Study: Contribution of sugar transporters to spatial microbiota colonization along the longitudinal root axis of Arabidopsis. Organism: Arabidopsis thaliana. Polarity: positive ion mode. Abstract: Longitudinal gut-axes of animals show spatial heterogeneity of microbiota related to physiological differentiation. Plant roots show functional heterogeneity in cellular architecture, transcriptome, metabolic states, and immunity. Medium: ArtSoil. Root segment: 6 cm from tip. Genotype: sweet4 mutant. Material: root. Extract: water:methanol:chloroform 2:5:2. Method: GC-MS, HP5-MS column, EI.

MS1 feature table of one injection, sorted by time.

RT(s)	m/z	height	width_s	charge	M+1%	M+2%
1298	306.1	5.8e3	2	-	-	-
1298	343.1	5.3e3	2	-	-	-
1298	320.1	4.4e3	2	-	-	-
1298	569.3	4.0e3	2	1	48	27
1298	171.0	3.4e3	2	-	-	-
1298	523.3	3.0e3	1	1	44	-
1298	190.1	2.7e3	3	-	-	-
1298	232.1	3.4e3	3	-	-	-
1302	100.1	1.4e4	1	-	-	-
1302	87.1	1.2e4	2	-	-	-
1302	109.1	4.7e3	2	-	-	-
1302	124.1	4.6e3	2	-	-	-
1302	261.1	4.3e3	2	1	30	-
1302	155.0	3.2e3	3	-	-	-
1302	104.0	3.0e3	3	-	-	-
1303	156.1	5.1e3	2	-	-	-
1303	163.0	4.1e3	3	-	-	-
1303	121.0	3.6e3	2	-	-	-
1304	112.0	2.7e3	4	-	-	-
1316	201.1	3.4e3	3	-	-	-
1316	143.0	6.5e3	2	1	18	-
1316	89.0	4.3e3	3	-	-	-
1316	118.0	2.6e3	2	-	-	-
1316	159.0	2.5e3	2	-	-	-
1317	309.1	1.6e4	1	1	29	14
1317	117.0	1.5e4	2	-	-	-
1317	229.1	1.1e4	2	-	-	-
1317	245.1	1.1e4	2	1	23	28
1317	232.1	1.0e4	2	-	-	-
1317	231.1	9.0e3	2	-	-	-
1317	157.0	8.3e3	2	-	-	-
1317	235.1	7.5e3	2	-	-	-
1317	294.1	7.2e3	2	-	-	-
1317	203.1	7.0e3	2	-	-	-
1317	236.1	6.2e3	2	-	-	-
1317	257.1	4.8e3	2	-	-	-
1317	332.1	4.4e3	2	-	-	-
1317	237.1	4.3e3	1	1	27	-
1317	161.0	4.2e3	4	-	-	-
1317	252.1	3.8e3	2	-	-	-
1317	241.1	3.7e3	2	-	-	-
1317	116.0	3.5e3	5	-	-	-
1317	132.0	3.5e3	3	-	-	-
1317	295.1	3.4e3	2	1	33	-
1317	234.1	3.3e3	2	-	-	-
1317	145.0	3.3e3	2	-	-	-
1317	259.1	3.3e3	2	1	25	-
1317	333.1	3.1e3	2	1	29	-
1317	162.0	3.1e3	2	-	-	-
1317	306.1	3.1e3	2	-	-	-
1317	301.0	2.6e3	2	1	26	-
1317	323.1	2.6e3	2	-	-	-
1317	187.0	2.6e3	1	-	-	-
1317	215.1	2.5e3	2	-	-	-
1317	319.2	1.3e4	2	1	33	20
1317	331.1	1.2e4	2	-	-	-
1317	189.1	1.0e4	2	-	-	-
1317	293.1	7.7e3	2	-	-	-
1317	155.0	6.5e3	2	-	-	-
1317	101.0	4.7e3	5	-	-	-
1317	233.1	4.6e3	2	-	-	-
1317	251.0	3.6e3	2	-	-	-
1317	183.0	2.9e3	2	-	-	-
1317	317.1	2.5e3	2	-	-	-
1317	141.0	2.5e3	3	-	-	-
1317	72.1	3.4e3	7	-	-	-
1318	227.1	2.7e3	4	-	-	-
1319	305.1	1.3e4	2	1	34	22
1319	265.1	8.2e3	2	1	28	-
1319	293.1	7.2e3	2	1	31	-
1320	230.1	1.5e4	2	-	-	-
1320	433.2	1.2e4	2	1	40	25
1320	318.1	1.2e4	2	-	-	-
1320	319.1	9.2e3	2	-	-	-
1320	231.1	6.9e3	2	-	-	-
1320	291.1	4.4e3	2	1	32	-
1320	320.1	4.0e3	2	-	-	-
1320	190.1	3.9e3	2	-	-	-
1320	523.3	3.8e3	1	1	47	29
1320	345.1	2.7e3	2	-	-	-
1320	344.1	2.6e3	2	-	-	-
1323	415.1	3.0e3	6	-	-	-
1329	354.2	1.2e4	1	-	-	-
1329	450.2	3.0e3	2	-	-	-
1329	266.0	2.5e3	3	-	-	-
1329	341.0	2.0e4	2	1	34	27
1329	267.0	1.2e4	2	1	30	-
1329	415.1	7.8e3	2	1	44	30
1329	370.1	5.8e3	2	-	-	-
1329	325.0	4.9e3	2	-	-	-
1329	145.0	4.2e3	3	-	-	-
1329	206.0	3.4e3	5	-	-	-
1329	503.2	2.0e4	2	1	47	-
1329	369.1	1.4e4	2	-	-	-
1329	327.0	8.8e3	3	1	34	-
1329	401.0	7.6e3	2	1	38	-
1329	205.1	7.3e3	4	-	-	-
1329	265.0	6.9e3	2	-	-	-
1329	505.2	6.9e3	2	1	38	15
1329	339.0	4.8e3	2	-	-	-
1329	279.1	4.6e3	2	-	-	-
1329	371.1	3.6e3	2	1	33	24
1329	280.1	2.7e3	2	-	-	-
1329	403.0	2.6e3	3	-	-	-
1329	399.0	3.9e3	2	-	-	-
1329	433.1	2.5e3	2	1	31	-
1330	189.0	4.9e3	4	-	-	-
1330	245.1	2.6e3	4	-	-	-
1331	271.1	6.2e3	2	-	-	-
1331	157.0	3.5e3	6	-	-	-
1331	169.0	1.4e4	2	1	19	16
1331	243.1	7.2e3	2	1	29	-
1331	319.1	4.3e3	3	1	36	25
1331	231.0	4.0e3	2	-	-	-
1331	236.0	2.5e3	2	-	-	-
1331	229.1	2.4e3	3	-	-	-
1331	230.1	6.4e3	2	-	-	-
1331	258.1	4.0e3	2	-	-	-
1331	259.1	2.9e3	3	-	-	-
1331	211.0	2.8e3	5	-	-	-
1331	315.1	9.7e3	2	1	30	21
1337	113.1	4.1e3	3	-	-	-
1339	467.5	3.3e3	2	1	48	18
1339	203.0	3.0e3	2	-	-	-
1344	316.1	2.6e3	2	-	-	-
1345	361.2	4.0e3	2	1	40	-
1345	451.2	2.4e3	2	-	-	-
1345	450.2	4.8e3	2	-	-	-
1346	378.2	7.0e3	2	1	38	16
1352	455.4	2.8e3	2	1	37	-
1358	361.1	3.5e3	2	-	-	-
1360	119.0	7.6e3	3	-	-	-
1365	264.1	6.6e3	2	-	-	-
1365	361.2	1.6e4	2	1	36	20
1365	169.0	6.5e3	3	1	20	-
1365	271.1	4.8e3	3	1	32	24
1365	245.1	2.4e3	3	-	-	-
1365	243.1	5.9e3	3	-	-	-
1365	305.1	2.6e3	3	-	-	-
1365	155.0	4.6e3	3	-	-	-
1365	319.1	2.6e3	4	-	-	-
1366	130.0	7.7e3	3	-	-	-
1366	156.0	3.7e3	4	-	-	-
1371	232.1	6.1e3	3	-	-	-
1371	233.1	2.8e3	3	-	-	-
1372	268.0	2.7e3	3	-	-	-
1372	211.0	2.5e3	7	-	-	-
1372	401.0	4.0e3	3	1	39	-
1372	325.0	3.5e3	3	-	-	-
1372	267.0	7.9e3	3	-	-	-
1372	415.0	5.3e3	3	1	36	30
1372	265.0	4.5e3	3	-	-	-
1372	505.1	4.0e3	2	1	43	18
1372	279.0	3.1e3	3	-	-	-
1372	145.0	2.7e3	6	-	-	-
1373	295.1	1.5e4	2	1	33	25
1373	341.0	1.4e4	3	1	36	-
1373	503.2	1.1e4	2	1	49	-
1373	369.1	8.2e3	2	1	36	28
1373	339.0	2.5e3	2	-	-	-
1373	398.9	2.4e3	3	1	38	-
1373	284.0	2.5e3	3	-	-	-
1383	297.1	2.3e4	2	1	28	-
1388	482.4	5.3e3	2	1	42	16
1392	297.1	9.7e3	2	1	29	-
1392	232.1	9.4e3	2	1	28	11
1393	231.0	2.8e3	3	-	-	-
1399	151.1	3.3e3	3	-	-	-
1399	95.1	1.5e4	3	-	-	-
1399	121.1	1.3e4	3	-	-	-
1399	130.1	9.2e3	2	-	-	-
1399	163.1	8.6e3	2	-	-	-
1399	71.1	8.4e3	3	-	-	-
1399	93.1	7.9e3	2	-	-	-
1399	213.1	6.1e3	2	-	-	-
1399	189.1	5.7e3	3	-	-	-
1399	108.0	3.5e3	3	-	-	-
1399	125.1	3.3e3	3	-	-	-
1399	106.0	3.1e3	3	-	-	-
1399	187.1	2.7e3	3	-	-	-
1399	367.3	1.4e4	2	1	30	9
1399	472.4	1.4e4	2	1	34	12
1399	145.1	1.3e4	2	-	-	-
1399	107.1	1.2e4	2	-	-	-
1399	119.0	1.2e4	3	-	-	-
1399	81.1	1.1e4	3	-	-	-
1399	255.2	1.0e4	2	1	30	-
1399	105.1	1.0e4	3	-	-	-
1399	109.1	9.8e3	3	-	-	-
1399	342.3	9.7e3	2	-	-	-
1399	161.1	9.2e3	2	-	-	-
1399	143.1	8.0e3	3	-	-	-
1399	91.0	7.8e3	3	-	-	-
1399	261.2	7.5e3	2	1	30	-
1399	160.1	7.3e3	2	-	-	-
1399	83.1	7.1e3	3	-	-	-
1399	120.1	6.6e3	2	-	-	-
1399	111.1	6.2e3	3	-	-	-
1399	85.1	6.1e3	3	-	-	-
1399	203.1	5.8e3	3	-	-	-
